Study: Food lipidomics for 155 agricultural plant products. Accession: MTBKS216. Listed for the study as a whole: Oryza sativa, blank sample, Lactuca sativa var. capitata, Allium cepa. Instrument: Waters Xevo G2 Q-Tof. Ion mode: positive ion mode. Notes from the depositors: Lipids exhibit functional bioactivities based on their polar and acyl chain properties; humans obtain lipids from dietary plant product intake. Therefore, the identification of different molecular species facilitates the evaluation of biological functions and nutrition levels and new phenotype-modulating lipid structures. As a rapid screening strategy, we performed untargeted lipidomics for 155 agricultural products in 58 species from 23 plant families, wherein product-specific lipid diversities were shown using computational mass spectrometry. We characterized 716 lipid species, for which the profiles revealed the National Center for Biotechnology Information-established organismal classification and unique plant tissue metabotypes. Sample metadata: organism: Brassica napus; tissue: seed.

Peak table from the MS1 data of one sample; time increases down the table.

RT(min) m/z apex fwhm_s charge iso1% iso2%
11.53 152.073 4.3e2 10 - - -
11.53 824.745 4.2e2 6 - - -
11.54 1034.924 5.8e2 7 - - -
11.54 401.218 5.1e2 7 - - -
11.54 226.184 5.0e2 8 - - -
11.54 156.113 4.6e2 3 - - -
11.55 102.096 5.4e2 5 - - -
11.55 783.706 5.2e2 4 - - -
11.55 517.290 3.7e2 6 - - -
11.55 1096.013 3.4e2 4 - - -
11.56 151.101 9.0e2 12 - - -
11.56 485.428 5.3e2 23 - - -
11.58 399.348 1.5e3 11 - - -
11.58 418.238 8.2e2 25 - - -
11.58 371.308 7.8e2 6 - - -
11.58 182.191 3.5e2 15 - - -
11.58 156.117 3.4e2 5 - - -
11.58 164.958 3.3e2 6 - - -
11.59 151.096 1.2e3 5 - - -
11.59 477.368 6.9e2 20 - - -
11.60 228.195 1.5e3 29 - - -
11.60 129.099 9.3e2 8 - - -
11.60 193.142 7.8e2 22 - - -
11.64 1116.986 6.3e2 8 - - -
11.67 1159.048 1.9e3 13 1 74 37
11.67 1113.008 9.7e2 11 - - -
11.67 1115.023 7.8e2 10 - - -
11.67 1099.017 7.2e2 11 - - -
11.67 1131.022 6.4e2 10 - - -
11.67 1187.817 4.3e2 10 1 51 -
11.67 810.753 3.6e2 11 - - -
11.67 235.157 3.4e2 12 - - -
11.69 1098.993 8.8e2 14 - - -
11.69 1006.910 6.2e2 9 - - -
11.69 1174.052 5.9e2 12 - - -
11.69 1115.005 4.8e2 9 - - -
11.69 205.084 4.1e2 11 - - -
11.69 796.729 3.6e2 11 - - -
11.69 986.908 3.4e2 7 - - -
11.69 1133.834 3.3e2 6 - - -
